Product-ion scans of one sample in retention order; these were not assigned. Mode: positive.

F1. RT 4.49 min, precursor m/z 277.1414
| m/z | rel. int. |
|---|---|
| 121.1024 | 143 |
| 129.0751 | 227 |
| 133.0649 | 78 |
| 149.0423 | 221 |
| 160.0450 | 221 |
| 171.0382 | 130 |
| 175.0752 | 272 |
| 185.9042 | 175 |
| 201.0195 | 123 |
| 201.0393 | 130 |
| 203.1286 | 123 |
| 208.0914 | 156 |
| 219.0548 | 221 |
| 231.0718 | 91 |
| 234.9568 | 234 |
| 250.0705 | 156 |
| 258.2486 | 130 |
| 272.0650 | 162 |
| 275.0888 | 78 |
| 275.2936 | 201 |
| 277.1396 | 999 |

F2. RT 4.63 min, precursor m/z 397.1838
| m/z | rel. int. |
|---|---|
| 111.0799 | 79 |
| 121.0410 | 112 |
| 148.9961 | 22 |
| 155.1426 | 90 |
| 194.9586 | 119 |
| 210.0177 | 119 |
| 223.0924 | 76 |
| 225.2273 | 123 |
| 239.1203 | 87 |
| 241.2252 | 50 |
| 256.1534 | 83 |
| 260.1787 | 76 |
| 264.1641 | 94 |
| 307.2711 | 58 |
| 311.1335 | 119 |
| 317.2224 | 101 |
| 319.0980 | 65 |
| 332.3525 | 108 |
| 366.2799 | 90 |
| 366.9929 | 76 |
| 377.1917 | 43 |
| 383.4405 | 36 |
| 393.2514 | 22 |
| 395.1770 | 61 |
| 395.2245 | 72 |
| 397.1826 | 999 |

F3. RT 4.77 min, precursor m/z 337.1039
| m/z | rel. int. |
|---|---|
| 97.1010 | 151 |
| 111.0044 | 168 |
| 159.1016 | 201 |
| 181.8401 | 50 |
| 203.1456 | 260 |
| 207.1359 | 160 |
| 217.0600 | 277 |
| 221.1248 | 277 |
| 226.1159 | 193 |
| 254.8897 | 143 |
| 258.8827 | 252 |
| 260.1177 | 185 |
| 267.0105 | 160 |
| 274.9765 | 143 |
| 289.9597 | 168 |
| 316.0673 | 227 |
| 320.9934 | 252 |
| 321.1290 | 210 |
| 323.9043 | 243 |
| 328.9234 | 151 |
| 331.2136 | 134 |
| 335.1686 | 185 |
| 335.2087 | 218 |
| 337.1054 | 999 |

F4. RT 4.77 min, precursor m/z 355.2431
| m/z | rel. int. |
|---|---|
| 213.8824 | 293 |
| 215.0782 | 266 |
| 256.8552 | 156 |
| 259.0910 | 275 |
| 268.9926 | 247 |
| 288.9196 | 156 |
| 295.1884 | 211 |
| 300.3360 | 367 |
| 300.8816 | 156 |
| 301.0681 | 211 |
| 315.3207 | 229 |
| 324.1194 | 367 |
| 330.9201 | 147 |
| 338.9527 | 119 |
| 345.8731 | 257 |
| 349.2256 | 202 |
| 350.2647 | 156 |
| 353.1841 | 266 |
| 355.2469 | 999 |

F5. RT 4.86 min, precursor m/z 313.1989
| m/z | rel. int. |
|---|---|
| 130.0907 | 143 |
| 149.0617 | 115 |
| 153.1079 | 302 |
| 193.0060 | 121 |
| 245.0695 | 165 |
| 248.0903 | 247 |
| 263.0648 | 110 |
| 280.2670 | 121 |
| 293.1730 | 225 |
| 297.0594 | 93 |
| 297.1314 | 99 |
| 298.2756 | 88 |
| 301.9221 | 170 |
| 303.1379 | 198 |
| 305.0862 | 181 |
| 313.2002 | 999 |

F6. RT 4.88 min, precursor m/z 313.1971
| m/z | rel. int. |
|---|---|
| 85.0672 | 246 |
| 95.0864 | 197 |
| 136.1215 | 205 |
| 149.0630 | 180 |
| 160.1206 | 147 |
| 199.0986 | 221 |
| 201.0704 | 213 |
| 244.8234 | 156 |
| 246.8780 | 156 |
| 247.2474 | 90 |
| 250.0894 | 352 |
| 250.2563 | 115 |
| 274.9204 | 197 |
| 278.9137 | 188 |
| 281.1331 | 172 |
| 283.0999 | 221 |
| 285.1375 | 311 |
| 287.8780 | 213 |
| 292.8902 | 205 |
| 311.2075 | 164 |
| 313.1987 | 999 |

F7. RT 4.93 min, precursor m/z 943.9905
| m/z | rel. int. |
|---|---|
| 201.1242 | 105 |
| 209.1789 | 86 |
| 268.9994 | 91 |
| 269.0516 | 120 |
| 271.2053 | 105 |
| 339.1143 | 105 |
| 483.2978 | 76 |
| 583.7438 | 105 |
| 585.8965 | 120 |
| 614.7361 | 182 |
| 640.6544 | 120 |
| 709.3102 | 110 |
| 713.8575 | 201 |
| 731.2171 | 81 |
| 748.7089 | 86 |
| 748.8506 | 148 |
| 797.7777 | 91 |
| 816.6298 | 81 |
| 896.8081 | 134 |
| 902.9194 | 134 |
| 905.0569 | 86 |
| 906.0278 | 153 |
| 907.9050 | 148 |
| 924.1364 | 91 |
| 930.8928 | 96 |
| 941.3828 | 129 |
| 942.0634 | 100 |
| 944.0015 | 999 |

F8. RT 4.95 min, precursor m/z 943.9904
| m/z | rel. int. |
|---|---|
| 185.1148 | 113 |
| 306.8453 | 175 |
| 318.1844 | 165 |
| 337.0962 | 180 |
| 392.9987 | 108 |
| 453.1963 | 124 |
| 456.2453 | 93 |
| 509.6748 | 88 |
| 521.1857 | 108 |
| 549.8384 | 124 |
| 592.9401 | 103 |
| 593.9589 | 124 |
| 596.6604 | 108 |
| 646.1394 | 113 |
| 681.9612 | 103 |
| 729.3165 | 88 |
| 789.0317 | 103 |
| 806.6435 | 227 |
| 810.8457 | 129 |
| 815.2521 | 88 |
| 816.5150 | 139 |
| 824.4039 | 118 |
| 844.6423 | 180 |
| 898.4777 | 93 |
| 922.0176 | 108 |
| 924.5651 | 180 |
| 939.8875 | 98 |
| 943.9938 | 999 |

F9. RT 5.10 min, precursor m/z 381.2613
| m/z | rel. int. |
|---|---|
| 201.0052 | 83 |
| 201.0476 | 265 |
| 231.8199 | 45 |
| 232.8945 | 144 |
| 235.0909 | 166 |
| 246.1836 | 189 |
| 273.8909 | 204 |
| 321.8965 | 197 |
| 377.8726 | 227 |
| 379.1887 | 227 |
| 379.2403 | 114 |
| 379.3179 | 121 |
| 381.2635 | 999 |

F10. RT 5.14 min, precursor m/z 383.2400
| m/z | rel. int. |
|---|---|
| 111.0778 | 169 |
| 144.1048 | 169 |
| 146.0380 | 260 |
| 156.0718 | 211 |
| 190.9504 | 98 |
| 191.1458 | 141 |
| 207.1732 | 134 |
| 211.9355 | 190 |
| 253.0775 | 148 |
| 257.1029 | 232 |
| 259.1102 | 197 |
| 265.2237 | 106 |
| 294.0501 | 134 |
| 296.0821 | 218 |
| 359.2555 | 134 |
| 361.9366 | 141 |
| 364.8864 | 134 |
| 367.0656 | 127 |
| 381.1511 | 134 |
| 381.2619 | 197 |
| 383.2412 | 999 |

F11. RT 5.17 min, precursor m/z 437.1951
| m/z | rel. int. |
|---|---|
| 99.0832 | 100 |
| 136.9242 | 105 |
| 188.9577 | 92 |
| 244.0947 | 153 |
| 264.1512 | 79 |
| 266.9583 | 109 |
| 272.0255 | 175 |
| 273.0611 | 92 |
| 277.0509 | 122 |
| 284.0589 | 109 |
| 288.8517 | 126 |
| 299.1086 | 96 |
| 303.1171 | 96 |
| 311.2178 | 100 |
| 323.8791 | 74 |
| 338.8572 | 70 |
| 343.0308 | 96 |
| 365.1297 | 87 |
| 380.9916 | 122 |
| 395.0226 | 70 |
| 401.8957 | 96 |
| 408.8764 | 65 |
| 411.9789 | 100 |
| 421.0380 | 57 |
| 431.7874 | 61 |
| 435.1997 | 96 |
| 435.2820 | 65 |
| 437.1935 | 999 |

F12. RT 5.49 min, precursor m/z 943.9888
| m/z | rel. int. |
|---|---|
| 227.0213 | 146 |
| 311.1690 | 120 |
| 315.1512 | 110 |
| 317.1767 | 89 |
| 383.2421 | 89 |
| 455.2808 | 141 |
| 460.1805 | 131 |
| 473.1205 | 89 |
| 532.7797 | 89 |
| 565.0540 | 146 |
| 576.3337 | 84 |
| 609.3807 | 136 |
| 614.3461 | 136 |
| 660.7194 | 152 |
| 674.8197 | 188 |
| 677.9946 | 89 |
| 692.3871 | 125 |
| 718.3927 | 173 |
| 719.2844 | 125 |
| 760.9318 | 141 |
| 786.4336 | 120 |
| 806.5087 | 131 |
| 809.8206 | 120 |
| 828.8652 | 115 |
| 876.5811 | 152 |
| 926.5049 | 120 |
| 927.1597 | 89 |
| 943.9963 | 999 |

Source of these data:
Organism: Homo sapiens
Acquired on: maXis
This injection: clinical group: healthy; time: Week 7; material: skin swab, upper back; method: reverse phase C18, positive ESI, Maxis Impact II
Title: Lululemon clothes study
Repository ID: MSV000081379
